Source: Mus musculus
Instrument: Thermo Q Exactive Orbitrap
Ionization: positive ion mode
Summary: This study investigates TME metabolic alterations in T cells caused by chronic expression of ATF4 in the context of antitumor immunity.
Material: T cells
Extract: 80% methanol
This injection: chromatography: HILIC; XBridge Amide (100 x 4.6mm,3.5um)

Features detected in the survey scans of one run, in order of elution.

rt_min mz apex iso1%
5.55 455.3473 4.9e4 -
5.55 196.1806 3.1e4 -
5.55 314.3048 2.5e4 -
5.55 173.1396 1.9e4 -
5.58 138.9382 1.7e5 -
5.58 496.3394 1.7e5 24
5.58 148.0967 8.6e4 -
5.58 188.2007 8.0e4 -
5.58 118.0906 7.3e4 -
5.58 158.1901 4.9e4 -
5.58 153.0658 2.7e4 -
5.58 285.2166 2.2e4 -
5.61 83.0629 5.5e4 -
5.61 502.2923 3.8e4 -
5.61 132.9872 3.2e4 -
5.61 343.3100 3.1e4 -
5.61 494.3234 2.4e4 -
5.61 480.3084 2.3e4 -
5.64 212.1177 3.0e4 -
5.64 144.1748 2.3e4 -
5.67 389.2790 1.1e5 21
5.67 132.1204 6.0e4 -
5.67 166.0933 3.3e4 -
5.67 181.1697 3.1e4 -
5.67 170.1287 2.7e4 -
5.67 235.1802 2.4e4 -
5.67 406.3283 1.8e4 -
5.70 132.0849 7.8e4 -
5.70 137.9435 2.8e4 -
5.70 228.8127 1.9e4 -
5.75 165.1134 5.4e4 -
5.75 153.1384 2.2e4 -
5.78 341.2943 1.6e5 -
5.78 303.1199 8.5e4 -
5.78 282.1906 7.7e4 -
5.78 114.8926 6.0e4 -
5.78 127.1231 3.0e4 -
5.78 236.9149 2.6e4 -
5.78 580.6373 2.0e4 -
5.78 200.2007 2.0e4 -
5.81 132.0970 3.4e5 -
5.81 191.0078 1.7e5 -
5.81 195.1854 8.6e4 -
5.81 284.2327 5.6e4 -
5.81 163.0267 4.6e4 -
5.81 269.2583 3.0e4 -
5.81 208.9799 2.7e4 -
5.81 140.0817 2.6e4 -
5.81 157.1699 2.6e4 -
5.81 192.0394 2.5e4 -
5.81 125.0838 2.3e4 -
5.81 536.6119 2.3e4 -
5.81 168.0908 2.1e4 -
5.81 288.9846 2.0e4 -
5.84 74.0964 4.3e5 -
5.84 112.8956 2.5e5 -
5.84 206.9818 1.5e5 -
5.84 122.9642 6.0e4 -
5.84 175.0339 4.8e4 -
5.84 150.9765 4.6e4 -
5.84 183.1238 3.3e4 -
5.84 166.0932 3.2e4 -
5.84 201.1231 2.6e4 -
5.84 116.1069 2.2e4 -
5.84 288.1954 2.2e4 -
5.84 505.4328 2.1e4 -
5.84 188.8253 2.1e4 -
5.84 175.1310 2.1e4 -
5.84 132.0779 1.9e4 -
5.87 214.1911 2.5e5 -
5.87 132.1188 8.7e4 -
5.87 197.0006 5.4e4 -
5.87 251.2115 4.4e4 -
5.87 492.4012 3.1e4 -
5.87 316.9195 3.1e4 -
5.87 180.9872 2.4e4 -
5.87 242.1747 2.4e4 -
5.87 192.9872 2.0e4 -
5.87 177.1021 2.0e4 -
5.87 208.9610 1.8e4 -
5.90 477.3083 3.5e5 25
5.90 148.1159 5.3e4 -
5.90 305.2217 4.0e4 -
5.90 110.0601 3.1e4 -
5.90 99.0916 2.3e4 -
5.90 194.9819 1.9e4 -
5.92 342.2977 4.2e4 -
5.92 269.1856 2.5e4 -
5.92 299.2322 2.4e4 -
5.95 188.1755 7.1e4 -
5.95 192.1593 6.0e4 -
5.95 112.1121 4.1e4 -
5.95 179.0079 3.2e4 -
5.95 206.0272 3.0e4 -
5.98 61.0398 1.2e5 -
5.98 231.1429 7.5e4 -
5.98 196.1694 3.3e4 -
5.98 215.2227 3.2e4 -
5.98 78.9557 3.0e4 -
5.98 186.8282 2.9e4 -
5.98 246.7838 2.9e4 -
6.01 132.1070 3.2e5 -
6.01 202.9690 2.1e5 -
6.01 234.1485 1.7e5 -
6.01 203.2228 8.0e4 -
6.01 458.3768 6.6e4 73
6.01 237.9786 5.6e4 -
6.01 210.1347 4.9e4 -
6.01 160.9013 3.6e4 -
6.01 166.0930 3.4e4 -
6.01 147.0528 3.0e4 -
6.01 296.3054 2.8e4 -
6.01 144.9272 2.8e4 -
6.01 262.9775 2.1e4 -
6.01 255.1698 1.9e4 -
6.01 278.9543 1.9e4 -
6.01 118.1007 1.8e4 -
6.04 181.0282 4.5e5 -
6.04 165.0508 3.9e5 -
6.04 104.9923 3.2e5 -
6.04 434.3118 2.3e5 23
6.04 158.1650 1.9e5 -
6.04 195.1854 1.5e5 -
6.04 129.1386 1.0e5 -
6.04 186.9952 8.4e4 -
6.04 225.0717 7.5e4 -
6.04 222.0050 5.1e4 -
6.04 183.0613 4.6e4 -
6.04 126.0741 4.5e4 -
6.04 247.1663 4.3e4 -
6.04 395.4098 4.0e4 -
6.04 147.1620 3.2e4 -
6.04 197.1032 3.1e4 -
6.04 284.9719 2.9e4 -
6.04 199.0388 2.8e4 -
6.04 445.2324 2.6e4 -
6.04 135.0027 2.2e4 -
6.07 214.1911 4.4e5 10
6.07 200.0227 6.9e4 -
6.07 176.1391 6.0e4 -
6.07 250.2275 5.7e4 -
6.07 167.1542 4.8e4 -
6.07 94.9296 3.6e4 -
6.07 184.1807 3.2e4 -
6.07 172.8513 2.8e4 -
6.07 297.2529 2.1e4 -
6.10 170.0922 2.8e5 -
6.10 132.1082 2.4e5 -
6.10 382.3420 1.6e5 22
6.10 241.0492 1.1e5 -
6.10 118.0820 7.6e4 -
6.10 170.8541 4.5e4 -
6.10 98.9187 4.3e4 -
6.10 239.1749 3.8e4 -
6.10 266.2223 2.7e4 -
6.10 465.3661 2.3e4 -
6.10 122.0635 2.3e4 -
6.10 135.0844 2.0e4 -
6.12 132.0970 3.1e5 -
6.12 267.2063 1.8e5 15
6.12 133.1072 1.0e5 -
6.12 360.2010 8.3e4 -
6.12 118.0897 6.9e4 -
6.12 210.1122 6.7e4 -
6.12 255.2428 6.1e4 -
6.12 323.2685 4.3e4 -
6.12 140.0013 4.0e4 -
6.12 80.9478 3.8e4 -
6.12 190.0973 3.4e4 -
6.12 124.0758 3.1e4 -
6.12 114.1277 2.3e4 -
6.12 141.0881 2.0e4 -
6.15 283.2375 2.9e5 18
6.15 198.2088 2.7e5 24
6.15 222.0547 1.6e5 -
6.15 96.9218 1.3e5 -
6.15 187.1438 7.2e4 -
6.15 121.0394 6.3e4 -
6.15 184.1078 5.6e4 -
6.15 166.0514 4.5e4 -
6.15 541.3480 4.2e4 -
6.15 182.0315 3.7e4 -
6.15 285.2166 3.6e4 -
6.15 184.0453 3.4e4 -
6.15 258.1696 2.7e4 -
6.15 125.0838 1.9e4 -
6.18 156.1381 1.4e5 -
6.18 546.4009 1.4e5 -
6.18 231.1237 5.2e4 -
6.18 408.8154 3.4e4 -
6.18 140.0816 3.3e4 -
6.18 216.1226 2.3e4 -
6.21 136.0616 5.6e5 6
6.21 218.1748 4.7e5 15
6.21 132.1059 3.1e5 -
6.21 166.0971 1.6e5 -
6.21 206.0772 1.3e5 -
6.21 265.1786 1.3e5 -
6.21 171.1396 6.8e4 -
6.21 167.0483 5.5e4 -
